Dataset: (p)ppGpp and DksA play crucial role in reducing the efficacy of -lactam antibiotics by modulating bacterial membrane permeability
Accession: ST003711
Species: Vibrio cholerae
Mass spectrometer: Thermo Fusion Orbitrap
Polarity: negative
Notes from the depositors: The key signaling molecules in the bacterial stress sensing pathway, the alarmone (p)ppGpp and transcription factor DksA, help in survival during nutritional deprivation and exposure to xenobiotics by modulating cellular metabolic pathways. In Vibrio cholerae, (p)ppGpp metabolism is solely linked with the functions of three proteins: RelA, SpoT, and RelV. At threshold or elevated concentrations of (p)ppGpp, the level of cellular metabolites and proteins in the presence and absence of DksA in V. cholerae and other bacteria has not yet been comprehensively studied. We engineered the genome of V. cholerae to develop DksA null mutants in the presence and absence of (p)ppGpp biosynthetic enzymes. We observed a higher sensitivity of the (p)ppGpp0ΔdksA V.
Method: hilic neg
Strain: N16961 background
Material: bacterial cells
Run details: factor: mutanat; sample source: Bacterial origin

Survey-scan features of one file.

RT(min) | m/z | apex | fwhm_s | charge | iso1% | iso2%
20.53 | 482.704 | 7.1e3 | 115 | - | - | -
20.53 | 504.722 | 6.1e3 | 34 | - | - | -
20.53 | 460.714 | 6.1e3 | 82 | - | - | -
20.53 | 119.025 | 5.3e3 | 32 | - | - | -
20.53 | 540.663 | 5.3e3 | 37 | - | - | -
20.56 | 310.794 | 1.7e4 | 96 | - | - | -
20.56 | 212.874 | 1.5e4 | 99 | - | - | -
20.56 | 372.813 | 9.4e3 | 90 | - | - | -
20.56 | 558.634 | 7.0e3 | 80 | - | - | -
20.56 | 544.722 | 5.2e3 | 106 | - | - | -
20.56 | 640.637 | 5.1e3 | 21 | - | - | -
20.56 | 368.752 | 5.0e3 | 41 | - | - | -
20.59 | 134.926 | 3.9e4 | 147 | - | - | -
20.59 | 444.748 | 8.3e3 | 87 | - | - | -
20.59 | 482.761 | 7.6e3 | 94 | - | - | -
20.59 | 566.704 | 6.5e3 | 108 | - | - | -
20.59 | 498.735 | 6.4e3 | 96 | - | - | -
20.59 | 458.716 | 6.1e3 | 85 | - | - | -
20.59 | 426.801 | 5.9e3 | 85 | - | - | -
20.59 | 396.839 | 5.9e3 | 85 | - | - | -
20.59 | 508.728 | 5.4e3 | 21 | - | - | -
20.59 | 518.681 | 4.9e3 | 25 | - | - | -
20.62 | 520.678 | 6.2e3 | 89 | - | - | -
20.62 | 404.753 | 4.8e3 | 25 | - | - | -
20.62 | 556.693 | 4.6e3 | 35 | - | - | -
20.65 | 274.835 | 9.9e3 | 80 | - | - | -
20.68 | 344.791 | 3.0e4 | 112 | - | - | -
20.68 | 328.817 | 1.6e4 | 124 | - | - | -
20.68 | 116.959 | 1.5e4 | 98 | - | - | -
20.71 | 248.811 | 3.0e4 | 103 | - | - | -
20.71 | 540.746 | 8.7e3 | 105 | - | - | -
20.71 | 484.701 | 8.5e3 | 83 | - | - | -
20.71 | 312.849 | 8.0e3 | 113 | - | - | -
20.71 | 308.768 | 7.9e3 | 96 | - | - | -
20.71 | 386.781 | 7.6e3 | 119 | - | - | -
20.71 | 416.848 | 5.6e3 | 32 | - | - | -
20.71 | 600.702 | 4.8e3 | 23 | - | - | -
20.74 | 92.933 | 7.3e3 | 74 | - | - | -
20.74 | 394.794 | 5.3e3 | 69 | - | - | -
20.74 | 332.812 | 4.9e3 | 16 | - | - | -
20.74 | 594.611 | 4.6e3 | 12 | - | - | -
20.77 | 418.724 | 1.4e4 | 92 | - | - | -
20.77 | 402.756 | 1.2e4 | 94 | - | - | -
20.77 | 436.753 | 9.3e3 | 126 | - | - | -
20.77 | 518.698 | 8.7e3 | 133 | - | - | -
20.77 | 542.660 | 6.8e3 | 80 | - | - | -
20.77 | 500.730 | 6.1e3 | 25 | - | - | -
20.77 | 418.781 | 5.9e3 | 80 | - | - | -
20.77 | 582.678 | 5.9e3 | 98 | - | - | -
20.77 | 704.616 | 4.8e3 | 14 | - | - | -
20.80 | 272.838 | 1.9e4 | 98 | - | - | -
20.80 | 434.755 | 5.7e3 | 78 | - | - | -
20.80 | 100.985 | 5.1e3 | 18 | - | - | -
20.80 | 616.676 | 4.8e3 | 43 | - | - | -
20.83 | 302.781 | 1.7e4 | 78 | - | - | -
20.83 | 117.955 | 8.8e3 | 126 | - | - | -
20.83 | 384.727 | 7.2e3 | 80 | - | - | -
20.83 | 450.646 | 5.0e3 | 16 | - | - | -
20.86 | 330.815 | 1.2e4 | 115 | - | - | -
20.86 | 312.791 | 1.1e4 | 76 | - | - | -
20.86 | 696.546 | 4.8e3 | 12 | - | - | -
20.86 | 306.775 | 4.6e3 | 62 | - | - | -
20.89 | 346.789 | 2.2e4 | 137 | - | - | -
20.89 | 574.662 | 6.0e3 | 62 | - | - | -
20.89 | 420.965 | 4.8e3 | 21 | - | - | -
20.92 | 161.945 | 1.4e4 | 133 | - | - | -
20.92 | 304.773 | 1.2e4 | 103 | - | - | -
20.92 | 386.724 | 8.7e3 | 94 | - | - | -
20.92 | 225.186 | 5.6e3 | 12 | - | - | -
20.92 | 468.247 | 4.6e3 | 16 | - | - | -
20.95 | 246.814 | 4.3e4 | 112 | - | - | -
20.95 | 468.727 | 6.3e3 | 103 | - | - | -
20.95 | 460.656 | 6.2e3 | 80 | - | - | -
20.95 | 406.745 | 5.9e3 | 66 | - | - | -
20.95 | 362.737 | 5.6e3 | 74 | - | - | -
20.95 | 158.127 | 5.4e3 | 135 | - | - | -
20.98 | 452.644 | 6.3e3 | 78 | - | - | -
20.98 | 518.615 | 4.8e3 | 11 | - | - | -
20.98 | 594.629 | 4.8e3 | 27 | - | - | -
21.01 | 90.936 | 2.0e4 | 115 | - | - | -
21.01 | 288.804 | 8.1e3 | 53 | - | - | -
21.01 | 360.739 | 5.5e3 | 53 | - | - | -
21.01 | 518.681 | 5.3e3 | 18 | - | - | -
21.04 | 230.840 | 1.9e4 | 115 | - | - | -
21.04 | 136.923 | 1.4e4 | 105 | - | - | -
21.04 | 348.768 | 1.1e4 | 80 | - | - | -
21.04 | 250.809 | 8.8e3 | 105 | - | - | -
21.04 | 496.633 | 6.8e3 | 92 | - | - | -
21.04 | 474.690 | 6.4e3 | 62 | - | - | -
21.04 | 534.646 | 5.7e3 | 32 | - | - | -
21.04 | 458.800 | 5.5e3 | 48 | - | - | -
21.04 | 556.636 | 5.2e3 | 43 | - | - | -
21.04 | 532.649 | 4.6e3 | 12 | - | - | -
21.07 | 420.721 | 1.7e4 | 121 | - | - | -
21.07 | 232.837 | 1.4e4 | 113 | - | - | -
21.07 | 520.696 | 6.1e3 | 78 | - | - | -
21.07 | 459.042 | 4.7e3 | 55 | - | - | -
21.10 | 286.807 | 1.1e4 | 89 | - | - | -
21.10 | 88.004 | 5.5e3 | 43 | - | - | -
21.10 | 414.850 | 4.7e3 | 27 | - | - | -
